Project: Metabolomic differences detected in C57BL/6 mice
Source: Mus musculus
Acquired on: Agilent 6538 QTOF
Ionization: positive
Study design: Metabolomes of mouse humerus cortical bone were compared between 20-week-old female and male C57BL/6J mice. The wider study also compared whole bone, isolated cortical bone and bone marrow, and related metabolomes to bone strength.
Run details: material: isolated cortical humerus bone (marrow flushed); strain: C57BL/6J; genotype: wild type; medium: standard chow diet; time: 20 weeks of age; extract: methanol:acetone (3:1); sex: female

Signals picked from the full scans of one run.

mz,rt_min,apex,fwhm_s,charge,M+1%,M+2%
499.894,0.16,1.4e3,10,-,-,-
702.850,0.19,5.1e3,19,-,-,-
437.183,0.19,2.8e3,10,1,29,-
104.104,0.19,2.7e3,37,-,-,-
198.121,0.19,2.6e3,5,-,-,-
268.257,0.19,2.1e3,17,-,-,-
198.988,0.19,2.0e3,12,-,-,-
651.855,0.19,1.9e3,36,-,-,-
610.902,0.19,1.7e3,16,-,-,-
296.289,0.19,1.6e3,15,-,-,-
583.864,0.19,1.5e3,12,-,-,-
540.878,0.19,1.3e3,10,-,-,-
118.120,0.21,6.9e3,41,1,11,-
298.965,0.21,4.2e3,39,-,-,-
906.812,0.21,3.2e3,32,-,-,-
104.954,0.21,3.0e3,27,-,-,-
242.922,0.21,2.1e3,33,-,-,-
203.026,0.21,1.8e3,7,-,-,-
213.139,0.21,1.8e3,13,-,-,-
126.969,0.21,1.7e3,8,-,-,-
217.097,0.23,7.5e3,40,-,-,-
175.030,0.23,4.6e3,39,-,-,-
770.841,0.23,4.1e3,38,-,-,-
152.115,0.23,2.8e3,34,-,-,-
227.950,0.23,2.4e3,14,-,-,-
111.088,0.23,2.3e3,19,-,-,-
165.009,0.23,2.1e3,39,-,-,-
134.093,0.25,7.1e3,42,-,-,-
838.824,0.25,3.7e3,33,-,-,-
139.121,0.25,2.9e3,33,-,-,-
676.864,0.25,1.7e3,14,-,-,-
311.002,0.25,1.6e3,40,-,-,-
583.873,0.25,1.6e3,39,-,-,-
200.950,0.25,1.5e3,17,-,-,-
379.907,0.25,1.3e3,10,-,-,-
164.139,0.28,4.3e3,42,-,-,-
256.957,0.28,3.7e3,39,-,-,-
135.102,0.28,3.3e3,36,-,-,-
243.936,0.28,3.2e3,39,-,-,-
166.128,0.28,1.8e3,44,-,-,-
474.934,0.28,1.7e3,26,-,-,-
1042.787,0.28,1.5e3,28,-,-,-
270.975,0.30,6.5e3,31,-,-,-
144.977,0.30,6.2e3,40,-,-,-
216.918,0.30,2.8e3,29,-,-,-
291.116,0.30,2.7e3,7,-,-,-
269.991,0.30,2.5e3,11,-,-,-
213.007,0.30,2.4e3,20,-,-,-
259.108,0.30,1.6e3,14,-,-,-
147.087,0.30,1.5e3,42,-,-,-
174.143,0.30,1.4e3,29,-,-,-
263.081,0.30,1.3e3,34,-,-,-
121.086,0.32,6.4e3,40,-,-,-
101.114,0.32,2.4e3,22,-,-,-
369.252,0.32,2.0e3,40,-,-,-
121.964,0.32,1.5e3,19,-,-,-
515.882,0.32,1.5e3,34,-,-,-
434.939,0.32,1.4e3,38,-,-,-
634.865,0.34,6.7e3,36,-,-,-
161.013,0.34,3.1e3,39,-,-,-
107.070,0.34,3.0e3,41,-,-,-
233.072,0.34,2.4e3,33,-,-,-
128.140,0.34,2.3e3,40,-,-,-
331.204,0.34,1.9e3,41,-,-,-
167.152,0.34,1.8e3,21,-,-,-
178.154,0.34,1.5e3,29,-,-,-
624.837,0.34,1.3e3,24,-,-,-
310.303,0.34,1.3e3,18,-,-,-
214.136,0.37,7.2e3,40,-,-,-
131.959,0.37,3.8e3,41,-,-,-
319.145,0.37,3.2e3,41,-,-,-
204.058,0.37,2.6e3,39,-,-,-
974.799,0.37,2.3e3,38,-,-,-
213.144,0.37,1.7e3,11,-,-,-
198.993,0.37,1.7e3,22,-,-,-
149.110,0.37,1.7e3,33,-,-,-
333.150,0.37,1.3e3,14,-,-,-
215.119,0.39,3.4e3,40,-,-,-
268.958,0.39,2.8e3,39,-,-,-
274.058,0.39,2.5e3,40,-,-,-
312.033,0.39,2.2e3,33,-,-,-
191.024,0.39,1.9e3,37,-,-,-
203.061,0.39,1.7e3,15,-,-,-
447.901,0.39,1.6e3,26,-,-,-
126.973,0.41,1.8e3,16,-,-,-
427.083,0.41,1.4e3,16,-,-,-
260.044,0.44,1.6e3,19,-,-,-
719.843,0.44,1.6e3,30,-,-,-
610.910,0.44,1.4e3,14,-,-,-
305.154,0.46,6.0e3,34,-,-,-
107.965,0.46,4.5e3,24,-,-,-
298.022,0.48,2.7e3,36,-,-,-
245.095,0.48,2.6e3,41,1,27,-
542.919,0.48,1.8e3,40,-,-,-
431.060,0.50,2.2e3,38,-,-,-
252.965,0.50,1.8e3,33,-,-,-
177.010,0.50,1.6e3,4,-,-,-
336.944,0.50,1.4e3,15,-,-,-
349.176,0.53,2.2e3,41,-,-,-
120.078,0.53,1.8e3,22,-,-,-
455.114,0.53,1.6e3,35,-,-,-
254.244,0.53,1.5e3,34,-,-,-
507.324,0.53,1.4e3,35,-,-,-
227.158,0.55,2.4e3,35,-,-,-
320.949,0.55,1.7e3,28,-,-,-
273.160,0.55,1.6e3,28,-,-,-
174.010,0.55,1.3e3,37,-,-,-
241.039,0.57,1.7e3,35,-,-,-
317.116,0.57,1.6e3,34,-,-,-
306.151,0.57,1.3e3,18,-,-,-
289.119,0.59,2.5e3,41,-,-,-
108.903,0.59,1.3e3,25,-,-,-
255.054,0.62,3.5e3,40,-,-,-
291.116,0.62,2.8e3,12,-,-,-
190.039,0.62,2.4e3,39,-,-,-
109.081,0.62,1.7e3,33,-,-,-
385.287,0.62,1.3e3,12,-,-,-
291.110,0.64,3.5e3,26,-,-,-
189.010,0.64,1.8e3,37,-,-,-
284.326,0.64,1.4e3,43,-,-,-
379.913,0.64,1.3e3,26,-,-,-
106.955,0.66,1.8e3,22,-,-,-
447.894,0.66,1.6e3,10,-,-,-
200.950,0.66,1.5e3,10,-,-,-
296.990,0.66,1.3e3,10,-,-,-
184.977,0.69,8.0e3,33,-,-,-
295.087,0.69,6.4e3,39,1,18,-
231.053,0.69,4.0e3,40,-,-,-
160.031,0.69,2.7e3,39,-,-,-
323.039,0.69,1.7e3,39,-,-,-
338.958,0.69,1.7e3,23,-,-,-
205.038,0.69,1.4e3,12,-,-,-
130.155,0.71,4.9e3,40,-,-,-
107.965,0.71,3.9e3,10,-,-,-
203.061,0.71,2.3e3,10,-,-,-
303.135,0.71,1.3e3,40,-,-,-
126.969,0.73,1.9e3,20,-,-,-
315.187,0.73,1.9e3,29,-,-,-
391.022,0.73,1.6e3,22,-,-,-
388.935,0.73,1.3e3,18,-,-,-
104.958,0.75,2.7e3,19,-,-,-
113.105,0.75,1.5e3,7,-,-,-
240.171,0.78,1.6e3,8,-,-,-
192.155,0.80,1.8e3,16,-,-,-
708.504,0.82,3.5e3,10,-,-,-
737.539,0.82,3.2e3,4,-,-,-
644.285,0.84,4.7e3,7,-,-,-
576.326,0.84,4.7e3,5,1,41,-
666.364,0.84,3.6e3,5,-,-,-
643.517,0.84,2.3e3,8,-,-,-
453.312,0.84,2.1e3,7,-,-,-
497.409,0.84,1.4e3,7,-,-,-
442.252,0.87,6.5e3,5,1,27,-
647.476,0.87,6.4e3,7,-,-,-
657.497,0.87,6.1e3,5,1,41,-
655.483,0.87,5.8e3,5,-,-,-
645.460,0.87,5.8e3,5,-,-,-
659.513,0.87,4.9e3,7,-,-,-
672.482,0.87,4.0e3,5,-,-,-
569.242,0.87,3.0e3,7,-,-,-
663.467,0.87,2.2e3,7,-,-,-
385.062,0.87,2.1e3,7,-,-,-
691.500,0.87,1.4e3,7,-,-,-
435.171,0.89,7.5e3,4,-,-,-
550.620,0.89,5.6e3,5,-,-,-
357.195,0.89,5.4e3,4,-,-,-
403.241,0.89,5.3e3,7,-,-,-
523.310,0.89,4.1e3,4,-,-,-
505.305,0.89,3.7e3,5,-,-,-
615.483,0.89,2.2e3,7,-,-,-
551.346,0.89,2.2e3,4,-,-,-
634.497,0.89,1.8e3,4,-,-,-
721.476,0.89,1.5e3,7,-,-,-
332.325,0.91,8.1e3,5,-,-,-
326.373,0.91,4.7e3,7,-,-,-
668.367,0.91,1.3e3,7,-,-,-
179.140,0.94,7.8e3,11,-,-,-
656.480,0.94,5.6e3,8,-,-,-
791.427,0.98,8.2e3,8,-,-,-
229.138,1.00,7.9e3,7,-,-,-
295.111,1.00,7.5e3,8,-,-,-
389.243,1.00,7.5e3,5,-,-,-
792.425,1.00,6.9e3,7,-,-,-
520.498,1.00,6.8e3,4,-,-,-
212.140,1.00,6.8e3,7,-,-,-
526.426,1.00,6.5e3,5,-,-,-
277.210,1.00,6.3e3,7,-,-,-
105.068,1.00,6.2e3,7,-,-,-
421.225,1.00,5.8e3,5,-,-,-
883.377,1.00,5.5e3,4,-,-,-
358.222,1.00,5.5e3,8,-,-,-
936.363,1.00,5.4e3,8,-,-,-
813.405,1.00,4.9e3,7,-,-,-
514.311,1.00,4.9e3,7,-,-,-
430.382,1.00,4.5e3,4,-,-,-
384.305,1.00,4.4e3,11,-,-,-
129.051,1.00,4.2e3,10,-,-,-
359.203,1.00,3.6e3,11,-,-,-
226.152,1.03,7.4e3,7,-,-,-
166.083,1.03,6.9e3,5,-,-,-
164.139,1.03,6.7e3,8,-,-,-
242.131,1.03,6.5e3,7,-,-,-
691.454,1.03,6.2e3,10,-,-,-
816.463,1.03,6.0e3,14,-,-,-
919.372,1.03,5.9e3,7,1,67,-
314.237,1.03,5.7e3,14,-,-,-
752.327,1.03,5.5e3,11,-,-,-
203.001,1.03,4.6e3,7,-,-,-
391.153,1.03,4.2e3,7,-,-,-
736.330,1.05,8.2e3,8,-,-,-
301.122,1.05,7.8e3,7,-,-,-
456.361,1.05,6.9e3,10,-,-,-
142.082,1.05,6.5e3,33,-,-,-
187.088,1.05,5.9e3,8,-,-,-
707.477,1.07,7.0e3,10,-,-,-
435.178,1.07,3.3e3,10,-,-,-
180.100,1.07,2.9e3,15,-,-,-
264.075,1.09,4.4e3,12,-,-,-
209.036,1.09,3.3e3,14,-,-,-
573.157,1.12,4.9e3,12,-,-,-
156.996,1.12,4.0e3,11,-,-,-
730.557,1.12,4.0e3,11,-,-,-
849.410,1.12,3.8e3,5,-,-,-
368.223,1.12,3.7e3,5,-,-,-
274.133,1.12,3.0e3,8,-,-,-
701.256,1.12,2.9e3,10,-,-,-
399.207,1.12,2.3e3,8,-,-,-
340.227,1.14,5.9e3,10,-,-,-
479.203,1.14,2.1e3,20,-,-,-
688.513,1.16,5.3e3,18,1,52,-
261.122,1.16,2.8e3,14,-,-,-
354.244,1.18,4.5e3,8,-,-,-
574.424,1.18,3.8e3,11,-,-,-
554.454,1.18,3.6e3,11,-,-,-
703.237,1.18,3.4e3,14,-,-,-
606.217,1.21,4.5e3,16,-,-,-
540.442,1.21,4.2e3,8,-,-,-
722.458,1.21,3.8e3,10,-,-,-
589.213,1.21,3.5e3,10,-,-,-
743.387,1.21,2.1e3,14,-,-,-
568.471,1.21,1.9e3,8,-,-,-
893.432,1.23,1.9e3,8,-,-,-
630.614,1.25,7.4e3,12,1,47,-
618.446,1.25,6.8e3,12,1,50,-
628.589,1.25,6.5e3,5,-,-,-
646.600,1.25,5.5e3,5,1,46,-
598.484,1.25,5.4e3,11,1,34,-
672.618,1.25,4.3e3,15,-,-,-
632.624,1.25,3.2e3,5,-,-,-
590.420,1.25,2.9e3,12,-,-,-
622.605,1.25,2.5e3,7,-,-,-
538.511,1.28,7.8e3,11,-,-,-
556.437,1.28,6.7e3,11,1,43,-
266.193,1.28,5.2e3,11,-,-,-
502.276,1.28,3.7e3,34,-,-,-
302.191,1.28,2.2e3,12,-,-,-
584.469,1.30,6.0e3,10,-,-,-
732.542,1.30,5.2e3,27,1,55,-
774.582,1.30,2.6e3,33,-,-,-
612.493,1.30,2.4e3,8,-,-,-
440.199,1.30,2.2e3,10,-,-,-
600.460,1.32,7.3e3,11,1,36,-
642.503,1.32,6.1e3,11,1,48,-
176.150,1.32,5.3e3,25,-,-,-
242.131,1.32,5.3e3,12,-,-,-
634.445,1.32,5.0e3,12,1,37,-
548.313,1.32,4.8e3,11,-,-,-
117.109,1.32,4.8e3,22,-,-,-
310.218,1.32,4.6e3,11,-,-,-
546.303,1.32,3.9e3,16,-,-,-
166.128,1.32,3.4e3,22,-,-,-
926.593,1.32,3.1e3,15,-,-,-
500.298,1.32,3.0e3,7,-,-,-
458.250,1.32,3.0e3,14,-,-,-
485.168,1.32,2.9e3,10,-,-,-
656.525,1.32,2.6e3,8,-,-,-
190.140,1.32,2.5e3,31,-,-,-
343.210,1.32,2.4e3,5,-,-,-
238.138,1.32,2.3e3,16,-,-,-
399.214,1.32,2.2e3,19,-,-,-
536.334,1.32,2.1e3,14,-,-,-
335.159,1.32,1.9e3,8,-,-,-
469.176,1.32,1.9e3,11,-,-,-
250.196,1.32,1.9e3,10,-,-,-
735.321,1.34,6.5e3,12,-,-,-
121.037,1.34,6.0e3,18,-,-,-
644.365,1.34,5.9e3,15,-,-,-
113.031,1.34,3.9e3,10,-,-,-
299.218,1.34,3.3e3,14,-,-,-
675.326,1.34,3.2e3,14,-,-,-
139.104,1.34,3.2e3,8,-,-,-
641.463,1.34,2.9e3,10,-,-,-
278.225,1.34,2.6e3,14,-,-,-
572.425,1.34,2.5e3,8,-,-,-
260.117,1.34,2.3e3,5,-,-,-
492.310,1.34,2.2e3,7,-,-,-
206.035,1.34,1.8e3,5,-,-,-
157.136,1.37,6.9e3,14,-,-,-
628.485,1.37,6.0e3,8,1,48,-
801.606,1.37,5.9e3,7,-,-,-
152.115,1.37,5.1e3,7,-,-,-
686.534,1.37,5.1e3,15,-,-,-
242.136,1.37,5.0e3,34,-,-,-
882.572,1.37,4.8e3,26,1,63,-
222.071,1.37,2.9e3,16,-,-,-
162.012,1.37,2.5e3,5,-,-,-
818.611,1.37,2.3e3,10,-,-,-
787.411,1.37,2.3e3,11,-,-,-
523.231,1.37,1.8e3,20,-,-,-
533.101,1.39,7.6e3,18,1,27,-
253.158,1.39,6.7e3,15,-,-,-
796.651,1.39,3.4e3,11,-,-,-
683.421,1.39,3.1e3,7,-,-,-
645.486,1.39,2.9e3,15,-,-,-
658.505,1.39,2.2e3,10,-,-,-
700.547,1.39,2.0e3,8,-,-,-
328.230,1.41,7.0e3,20,-,-,-
418.076,1.41,6.1e3,19,-,-,-
297.086,1.41,5.7e3,12,-,-,-
647.432,1.41,5.7e3,10,-,-,-
158.149,1.41,4.8e3,42,-,-,-
531.120,1.41,4.5e3,15,-,-,-
472.149,1.41,2.8e3,20,-,-,-
109.081,1.41,2.6e3,8,-,-,-
679.472,1.41,2.3e3,8,-,-,-
224.122,1.41,2.1e3,19,-,-,-
458.071,1.41,2.1e3,12,-,-,-
587.171,1.41,1.7e3,10,-,-,-
325.030,1.43,5.0e3,19,-,-,-
276.146,1.43,4.8e3,18,-,-,-
719.348,1.43,4.0e3,11,-,-,-
776.558,1.43,3.0e3,14,1,66,-
481.200,1.43,2.7e3,19,-,-,-
206.075,1.43,2.6e3,5,-,-,-
220.090,1.43,1.8e3,18,-,-,-
228.155,1.43,1.7e3,33,-,-,-
272.178,1.43,1.6e3,20,-,-,-
341.113,1.46,7.4e3,20,-,-,-
553.103,1.46,5.3e3,15,-,-,-
229.101,1.46,5.1e3,12,-,-,-
305.009,1.46,2.7e3,20,-,-,-
304.141,1.46,2.7e3,18,-,-,-
616.459,1.46,2.4e3,11,-,-,-
348.163,1.46,1.9e3,10,-,-,-
365.166,1.46,1.8e3,12,-,-,-
126.089,1.46,1.6e3,26,-,-,-
416.243,1.48,5.2e3,11,-,-,-
403.031,1.48,4.3e3,12,-,-,-
816.473,1.48,4.1e3,14,-,-,-
401.051,1.48,4.0e3,25,-,-,-
305.154,1.48,3.6e3,11,-,-,-
722.495,1.48,3.6e3,8,-,-,-
498.014,1.48,2.3e3,12,-,-,-
175.012,1.48,2.1e3,8,-,-,-
731.563,1.48,1.8e3,10,-,-,-
744.573,1.48,1.7e3,7,-,-,-
539.092,1.48,1.5e3,7,-,-,-
372.252,1.50,5.2e3,20,-,-,-
727.449,1.50,3.9e3,7,-,-,-
765.539,1.50,3.2e3,14,-,-,-
285.183,1.50,2.7e3,26,-,-,-
691.454,1.50,2.5e3,12,-,-,-
702.527,1.50,2.3e3,14,-,-,-
101.058,1.50,1.9e3,35,-,-,-
689.508,1.50,1.9e3,16,-,-,-
301.122,1.53,5.0e3,33,-,-,-
763.376,1.53,2.4e3,8,-,-,-
505.180,1.53,1.9e3,10,-,-,-
240.176,1.55,7.5e3,18,-,-,-
469.056,1.55,3.5e3,26,-,-,-
849.408,1.55,3.2e3,11,1,49,-
317.153,1.55,2.1e3,27,-,-,-
508.045,1.55,1.9e3,18,-,-,-
842.565,1.57,8.0e3,42,-,-,-
414.266,1.57,8.0e3,19,-,-,-
859.490,1.57,7.5e3,20,-,-,-
660.478,1.57,3.4e3,16,-,-,-
239.083,1.57,1.6e3,8,-,-,-
241.996,1.57,1.6e3,25,-,-,-
601.312,1.57,1.3e3,18,-,-,-
537.043,1.57,1.3e3,11,-,-,-
532.323,1.59,7.8e3,20,1,28,-
377.207,1.59,7.1e3,12,1,23,-
357.025,1.59,4.8e3,35,-,-,-
504.297,1.59,4.7e3,20,-,-,-
845.631,1.59,4.1e3,15,-,-,-
257.097,1.59,3.7e3,34,-,-,-
191.024,1.59,2.9e3,53,-,-,-
195.992,1.59,2.1e3,12,-,-,-
777.440,1.59,1.9e3,10,-,-,-
105.001,1.59,1.6e3,8,-,-,-
126.973,1.59,1.5e3,19,-,-,-
196.123,1.62,3.6e3,22,-,-,-
111.088,1.62,2.1e3,15,-,-,-
771.478,1.64,3.8e3,7,-,-,-
795.532,1.64,3.0e3,18,-,-,-
510.250,1.64,3.0e3,20,-,-,-
450.282,1.64,2.0e3,35,-,-,-
483.186,1.64,1.9e3,12,-,-,-
312.236,1.64,1.7e3,19,-,-,-
